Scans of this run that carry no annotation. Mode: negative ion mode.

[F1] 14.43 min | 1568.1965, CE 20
over 70%:
1568.1904
30 to 70%:
780.5884
10 to 30%:
770.5684, 305.2475, 331.2561, 1438.8652, 232.0094, 788.5536, 164.1582, 754.5857
up to 10%:
475.3161, 642.0645, 719.5752, 832.5991, 744.5693, 1201.5844, 753.5542, 1142.3848, 780.5442, 1174.0171, 307.2612, 783.0152, 1509.0563, 834.6052, 772.5792, 797.5725, 804.5688, 779.5883, 1532.1740, 823.5841, 1358.1014, 1550.1660, 770.6279, 778.5795, 182.8121, 755.5853

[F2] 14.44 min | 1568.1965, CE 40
over 70%:
780.5889
10 to 30%:
753.5590, 781.5817, 305.2479, 770.5717, 335.2872, 449.0194, 796.5787, 1114.8771, 744.5554, 391.2148, 1568.2020, 1016.6996, 773.5878, 771.5690, 783.6046, 466.3161, 1126.7300, 1466.9011, 779.5762
up to 10%:
281.2429, 300.9865, 822.5178, 756.5709, 809.5429, 950.6565, 800.6148, 919.5445, 788.5402, 728.4553, 778.5699, 754.5729, 1548.0885, 780.9883, 769.6066, 758.5696

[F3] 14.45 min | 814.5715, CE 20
over 70%:
727.5281
30 to 70%:
814.5632, 281.2536, 754.5710
10 to 30%:
337.3088, 307.2619, 102.9971, 241.0502, 197.0083, 419.2515, 325.9828, 445.2764, 283.2584, 755.5867
up to 10%:
152.9948, 432.9929, 491.2830, 221.1210, 377.2465, 246.9478, 616.3712, 532.9998, 794.0492, 551.0451, 640.0124, 777.0072, 279.2280, 727.6096, 521.0079, 631.9887, 689.0458, 755.3295, 790.0679, 728.2280, 614.9782, 757.1445

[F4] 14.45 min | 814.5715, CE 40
over 70%:
283.2671
30 to 70%:
309.2774
10 to 30%:
152.9949, 281.2512, 279.2312, 305.2453, 307.2686, 419.2619, 242.0355, 395.2585, 517.9826, 342.9951, 301.9899, 471.9957, 443.2573, 243.0445, 449.0565
up to 10%:
386.9910, 522.5668, 253.2153, 498.9673, 337.3120, 482.0103, 272.0336, 335.2920, 544.6794, 746.5718, 631.0075, 610.9891, 350.9761, 572.8373, 619.0078, 464.3202, 464.9899, 246.9968, 510.9958

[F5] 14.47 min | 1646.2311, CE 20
over 70%:
858.6185, 1646.2306, 832.6047
10 to 30%:
833.6100, 772.5878, 798.6021, 857.6568
up to 10%:
1586.2471, 855.6466, 831.6584, 832.9305, 1411.6116, 808.6385, 858.8447, 1356.1927, 832.9955, 1587.2343, 856.6559, 890.5650, 833.0904, 925.6295, 903.6446, 859.3747

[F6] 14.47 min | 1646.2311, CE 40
over 70%:
798.6017, 772.5843
30 to 70%:
858.6224, 832.6023
10 to 30%:
773.5950, 769.6128, 309.2883, 1030.0586, 112.9872, 796.6207
up to 10%:
831.6428, 285.1686, 797.6384, 885.6462, 797.5814, 860.6251, 518.7115, 795.6389, 799.6041, 825.6192, 516.2280, 1608.7261, 859.6195, 806.6302, 283.2599, 514.3263, 744.5458, 1586.2314, 858.7642, 463.3144, 834.6236, 833.3727, 848.6283, 773.5494, 833.1227, 800.3922

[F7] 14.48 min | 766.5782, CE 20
over 70%:
766.5720, 706.5630
30 to 70%:
319.2617, 333.2819, 320.2682
10 to 30%:
347.2914, 283.2602, 255.2281, 543.0089, 720.6592, 602.9563, 347.2209, 303.2320, 321.2719, 675.6586, 705.5541, 708.6406, 259.2390, 727.0079, 185.1233, 622.0058
up to 10%:
360.9983, 571.9559, 185.0217, 536.9714, 380.0029, 680.5901, 518.4871, 316.9976, 465.0051, 464.3171, 475.0192, 410.0467, 304.2336, 449.3194, 583.0180

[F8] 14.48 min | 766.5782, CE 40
over 70%:
321.2818, 319.2635
30 to 70%:
347.2943, 468.3302, 256.2361, 736.7075, 696.1002, 301.2584
10 to 30%:
307.2566, 687.0312, 390.9485, 574.9635, 333.2593, 650.6232, 463.3006, 519.0063, 440.9704, 333.2788, 375.2370, 450.2954
up to 10%:
462.2941, 139.0690, 366.9852, 439.0685, 706.6697, 303.2346, 305.2460, 386.9300, 298.0204, 319.7043, 547.0394, 466.0244, 408.9902, 587.1053, 303.2043, 674.6385

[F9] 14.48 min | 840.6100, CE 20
over 70%:
780.5901
30 to 70%:
305.2493
10 to 30%:
753.5449, 152.9947, 781.5953, 419.2593, 840.6146, 516.0247, 335.2988, 283.2696
up to 10%:
306.2487, 780.8610, 754.5366, 324.9962, 802.9971, 314.0494, 597.2047, 297.2774, 208.9659, 220.0157, 772.5787, 698.9849, 209.0042, 391.0310, 306.0503, 780.4428, 784.2738, 494.3623, 586.8432, 333.2775, 572.9793, 700.0408, 420.3815

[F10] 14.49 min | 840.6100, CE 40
over 70%:
305.2482, 283.2647
30 to 70%:
152.9960
10 to 30%:
303.2303, 144.9890, 492.3497, 441.0198, 316.9845, 333.2787, 382.9726, 536.0046, 186.9993, 597.0496, 528.9775, 112.9856, 586.0110, 365.3429, 557.0551
up to 10%:
307.2652, 333.2518, 540.9658, 464.3185, 191.1883, 558.0065, 283.2184, 494.3615, 576.9902, 312.9926, 471.3535, 224.0657, 393.3367, 459.9738, 648.0199, 483.4158, 408.9624, 405.2754

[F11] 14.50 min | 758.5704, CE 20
over 70%:
758.5742, 281.2470
30 to 70%:
295.2612
10 to 30%:
169.0865, 741.5637, 562.2924, 438.9824, 563.0260, 451.9960, 282.2498
up to 10%:
283.2651, 297.2767, 698.5235, 721.0146, 323.2959, 615.0936, 418.2388, 699.0752, 596.4883, 494.3240, 382.9969, 589.0071, 486.0110, 713.2475, 296.2644, 255.2166, 741.6210, 517.3898, 615.0051, 280.2665, 739.0858, 697.9982, 595.3297, 491.9920, 397.1247, 699.7927

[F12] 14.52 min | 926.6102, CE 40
over 70%:
112.9844
30 to 70%:
401.0057, 528.2981
10 to 30%:
518.7905, 440.3911, 272.0775, 704.9726, 260.9987, 629.3619, 514.9942, 430.7687, 681.0388, 720.9751
up to 10%:
536.9854, 389.0739, 725.0450, 799.0084, 541.0264, 496.2614, 656.9877, 262.0661, 281.2429, 579.3487, 665.5309, 403.8177, 839.6250, 595.4654, 471.3204, 725.0795, 383.4432, 792.8559, 336.7128

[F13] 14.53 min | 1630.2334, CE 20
over 70%:
1630.2345, 832.6041
30 to 70%:
842.6248
10 to 30%:
833.6041, 190.9913, 618.9917, 1570.2152, 830.6228, 756.5829, 744.5403, 798.5865, 816.5967, 884.6382, 185.0225, 455.0129, 1571.2131, 641.3864, 855.6689
up to 10%:
870.6223, 772.5839, 1465.0648, 843.5918, 857.7445, 789.5401, 773.5724, 858.5991, 1573.5433, 1573.6223, 1570.1351, 1623.2446, 885.3862, 843.6378, 885.6201, 841.5715, 1078.1200, 1412.0399

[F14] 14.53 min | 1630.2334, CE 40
over 70%:
832.6075, 842.6300
30 to 70%:
782.6046, 772.5864, 798.6053
10 to 30%:
477.8622, 486.1579, 841.5750, 281.2434, 756.5905, 307.2607, 843.6271, 945.9634, 1117.0157, 858.6694, 783.6121, 773.5887, 233.5302, 808.6169
up to 10%:
168.9904, 641.0333, 406.0268, 833.6129, 772.4913, 1270.9982, 770.6166, 796.6374, 1433.1013, 508.3395, 789.5309, 1082.5879, 858.6128, 584.0170, 870.6189, 884.6402, 788.5363

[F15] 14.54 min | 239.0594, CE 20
over 70%:
149.0089, 114.9976
10 to 30%:
223.0307, 150.9975
up to 10%:
101.9213, 129.9118, 200.9872, 144.1307, 184.1864, 234.1849, 142.0679, 105.0316, 166.1187, 128.9784, 171.1873, 184.0731, 195.0334

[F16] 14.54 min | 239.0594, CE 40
over 70%:
174.2181, 217.9973, 149.1962
30 to 70%:
147.0224, 186.1558, 218.7885, 155.0227, 199.0254, 200.2309, 189.8776, 213.0972, 177.2131, 200.1601
10 to 30%:
114.1023, 163.8145, 131.0159, 163.9479, 219.8131

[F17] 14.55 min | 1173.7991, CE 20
over 70%:
145.9314, 1014.0666, 796.5784
30 to 70%:
926.0564, 387.1986, 223.0284, 773.5782, 1164.0828, 1173.7872, 443.0610, 1107.2118, 814.6028, 1113.0084, 1137.6075
10 to 30%:
481.2544, 800.0432, 1156.7656, 694.0566, 877.6534, 536.2296, 433.0643, 797.6108, 611.9601, 239.0569, 187.2261, 881.1898, 1071.0084, 411.1939, 769.0432, 909.1078, 940.0821
up to 10%:
234.1104, 1033.2872, 943.9285, 150.8653, 721.0776

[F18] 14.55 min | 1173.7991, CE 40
over 70%:
716.9863, 511.9881, 301.7634, 798.0588
30 to 70%:
432.3508, 304.9811, 113.0606, 748.0118, 678.0028, 804.9946, 796.5853, 703.0267, 1114.0507, 818.9810, 289.0051, 641.9785, 715.0222, 824.3458, 1014.0773, 797.6012, 762.7019, 970.7088, 1154.7593, 830.0112
10 to 30%:
253.0439, 319.0199, 224.9945, 226.9372, 281.2468, 1155.0859, 744.9945, 1068.8818, 1043.5736, 1065.9288, 1074.3219, 938.1000

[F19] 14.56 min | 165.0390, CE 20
over 70%:
103.0705
30 to 70%:
126.9491, 127.9067

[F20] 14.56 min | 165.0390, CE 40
over 70%:
137.9100
30 to 70%:
105.9905, 136.9108

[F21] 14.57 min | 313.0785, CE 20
over 70%:
181.9993
30 to 70%:
284.7859, 185.0000, 206.9858, 284.9865
10 to 30%:
244.9848
up to 10%:
126.0777, 281.7494, 244.1365, 184.8712, 110.1303, 136.8985, 243.2681, 103.9123, 216.2701, 171.1844

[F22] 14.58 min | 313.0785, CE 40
over 70%:
228.9894
30 to 70%:
106.9178, 276.7191
10 to 30%:
160.9613, 170.8857, 121.9461, 284.0362
up to 10%:
168.1142, 154.8366, 235.7303, 113.0685, 307.8349

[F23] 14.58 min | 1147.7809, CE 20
over 70%:
226.9854, 1147.7772, 1127.0483, 860.0045
30 to 70%:
1102.0093, 892.0198, 945.8358, 1083.9161, 869.3694, 879.9859, 1039.9589, 918.8075, 279.0004
10 to 30%:
964.1546, 754.5725, 134.9845, 1028.0911, 1087.8223, 843.2661, 297.1330, 1025.9800, 538.4538, 440.4674, 1102.6971, 729.3542, 734.5747
up to 10%:
172.0817, 197.2147, 826.3600, 1086.9286, 453.8040, 451.9912, 200.7753, 425.8883, 643.0763, 130.1062

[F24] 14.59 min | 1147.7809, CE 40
over 70%:
623.0357, 634.9751
30 to 70%:
1101.8831, 890.0211, 873.1199, 968.0699, 185.0797, 617.0391, 959.8638, 1008.0189
10 to 30%:
327.0056, 945.7842, 981.0707, 727.0768, 1100.9547, 371.2003, 453.8781, 774.3358, 1147.7959, 1100.9915, 1096.5085, 766.3748, 418.9990
up to 10%:
668.6827, 1041.8689, 680.9836, 566.9197, 343.0390, 1087.4209, 303.7555, 255.7997, 372.2591, 501.5464, 244.2941, 1131.3768, 261.1659

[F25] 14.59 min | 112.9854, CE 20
over 70%:
109.5218, 109.2237
30 to 70%:
107.0077

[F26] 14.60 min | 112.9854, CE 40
over 70%:
108.0171
30 to 70%:
107.7318

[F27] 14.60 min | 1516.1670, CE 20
over 70%:
1516.1682, 728.5558
10 to 30%:
133.0791, 729.5700, 760.5081, 786.5259
up to 10%:
745.5588, 281.2486, 754.5728, 1470.1108, 1401.8840, 728.7451, 786.5652, 744.6177, 728.3688, 1248.2933, 827.7686, 757.5297, 511.0384, 823.5983, 761.1671, 309.2735, 728.4896, 1238.0573, 728.8346, 1454.8868, 730.5676, 937.3015, 1499.1261

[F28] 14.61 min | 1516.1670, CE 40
over 70%:
728.5585
10 to 30%:
729.5620
up to 10%:
281.2489, 309.2810, 756.5823, 1023.2115, 755.5745, 730.5672, 754.5722, 1137.7118, 1516.1447, 417.2388, 437.2821, 1516.1791, 744.5584, 323.2928, 808.5935

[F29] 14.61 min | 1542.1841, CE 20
over 70%:
1542.1814
30 to 70%:
728.5585, 754.5760
10 to 30%:
1149.0945, 729.5569
up to 10%:
162.9840, 961.0120, 310.0191, 758.5706, 832.6082, 1296.0209, 873.0370, 870.6716, 574.0193, 755.5664, 728.4716, 753.5454, 309.8785, 786.5246, 756.5704, 728.7717, 1523.9841, 534.6491, 628.9244, 1539.6866, 744.5596, 1523.9382, 796.5369, 729.2510, 930.8306, 855.6603, 754.9147, 1336.8394, 1527.8604, 755.0696, 690.9742

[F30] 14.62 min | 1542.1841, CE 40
over 70%:
728.5598
30 to 70%:
754.5768
10 to 30%:
281.2493, 729.5684, 309.2737
up to 10%:
811.5249, 1247.1837, 709.9940, 719.0082, 1542.1792, 419.2418, 796.5691, 730.5705, 812.5485, 464.3085, 755.5856, 755.0040, 488.8558, 813.5406, 810.5190, 759.0014, 418.2730, 459.2511, 744.5492, 1494.8208, 1302.1016, 1279.9761, 729.6454, 608.4238

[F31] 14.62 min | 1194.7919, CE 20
over 70%:
1148.7865
up to 10%:
1149.7837, 1147.7761, 1130.9227, 455.2639, 622.5874, 1047.1932, 1149.7295, 114.0646, 321.3914, 935.2426, 1096.0829, 1149.3524

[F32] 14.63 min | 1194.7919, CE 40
over 70%:
1148.7830
10 to 30%:
119.0327
up to 10%:
945.7015, 318.9760, 729.5530, 282.9816, 1149.7832, 467.1584, 483.0226, 202.0682, 891.0012, 944.7092, 945.6547, 262.0943, 1130.9336, 1149.4464, 1148.6266, 424.1399, 712.9842, 1147.7887, 1148.6821, 561.0231, 946.3397, 200.9890

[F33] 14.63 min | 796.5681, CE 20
over 70%:
728.5601
10 to 30%:
333.2807, 729.5557, 309.2798, 281.2488, 436.2778, 403.0014
up to 10%:
277.2176, 311.2982, 777.1013, 609.0019, 281.0096, 333.8799, 282.2516, 729.1290, 571.0165

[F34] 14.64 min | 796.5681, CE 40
over 70%:
309.2791
30 to 70%:
281.2486
10 to 30%:
337.3075, 333.2784, 196.0358, 283.2599, 464.3171, 446.3027, 305.2548
up to 10%:
282.2473, 112.9838, 152.9844, 494.3944, 338.3196, 428.9705, 363.3292, 311.2942, 140.0083, 312.6851, 676.6346, 433.9780, 339.3188, 288.2951, 339.7766, 277.2132, 309.7603, 277.8356, 337.9708, 480.3097

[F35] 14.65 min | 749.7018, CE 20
over 70%:
731.6937
30 to 70%:
749.7007
10 to 30%:
336.9897, 671.6722, 605.5826, 732.6942, 599.0273, 466.3306, 715.6970
up to 10%:
630.0074, 645.0283, 691.6579, 362.9826, 689.5583, 506.0461, 544.9970, 310.0280, 687.6247, 484.7316, 303.2286, 559.5464, 535.0247, 329.2465, 689.6633, 675.6617, 525.9323, 689.4980, 615.6390, 716.6907, 241.8758, 733.1714, 660.6783, 732.4565, 693.2192

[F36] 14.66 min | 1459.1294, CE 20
over 70%:
729.5620, 728.5589
10 to 30%:
1459.1274
up to 10%:
922.1527, 1315.9202, 271.0251, 839.5665, 112.9844, 1278.0992, 756.5864, 1283.0654, 702.5498, 248.9739, 1325.0673, 667.5062, 730.5693, 264.9043, 729.4299, 1399.0074, 664.5823

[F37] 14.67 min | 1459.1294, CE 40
over 70%:
729.5621, 728.5601
30 to 70%:
309.2774
10 to 30%:
281.2480
up to 10%:
729.0667, 1071.5684, 324.9843, 309.0208, 728.4086, 410.0234, 730.5722, 730.0582, 282.2424, 310.2875, 1275.0571, 803.5560, 1025.1044, 731.2263, 701.5411, 729.4576, 731.3564, 1315.1207, 638.8162, 808.5988, 436.2807, 1229.0859, 806.6008, 729.3953, 188.9493, 313.1894

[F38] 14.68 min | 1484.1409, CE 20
over 70%:
754.5729, 728.5603
10 to 30%:
1484.1448, 755.5708, 579.5323, 729.5627
up to 10%:
613.0090, 756.5873, 309.2806, 1467.8302, 1466.9136, 1467.9142, 753.4355, 739.0687, 755.1016, 755.0493, 756.0634, 864.0798, 755.2889, 385.2085, 1421.0216, 1466.1016, 755.9370, 984.9803, 769.2263, 300.1430

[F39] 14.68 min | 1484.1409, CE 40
over 70%:
754.5753
30 to 70%:
728.5605
10 to 30%:
755.5841, 281.2487, 729.5640, 335.2932, 309.2814
up to 10%:
1160.0884, 1466.9011, 677.6780, 233.0184, 310.2856, 755.5199, 336.2967, 307.2631, 730.5708, 923.7225, 730.5963, 1467.9376, 1054.9369, 979.0314, 264.9958, 1484.1267, 359.3198

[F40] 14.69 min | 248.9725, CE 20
over 70%:
248.9696, 205.1584
10 to 30%:
137.0006
up to 10%:
219.8354, 233.9615, 239.9170, 155.1006, 154.9967, 217.0385, 236.7456, 206.0611

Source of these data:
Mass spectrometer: Agilent 6560 Ion Mobility
Run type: pooled QC
Method: negative mode, DDA, reversed phase lipidomics
Sample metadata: chromatography: Reversed phase; Thermo Hypersil GOLD aQ (100 x 2.1mm,1.9um); material: Kidney
Dataset: Hypertonic stress promotes intracellular lipid accumulation via glutamine anaplerosis
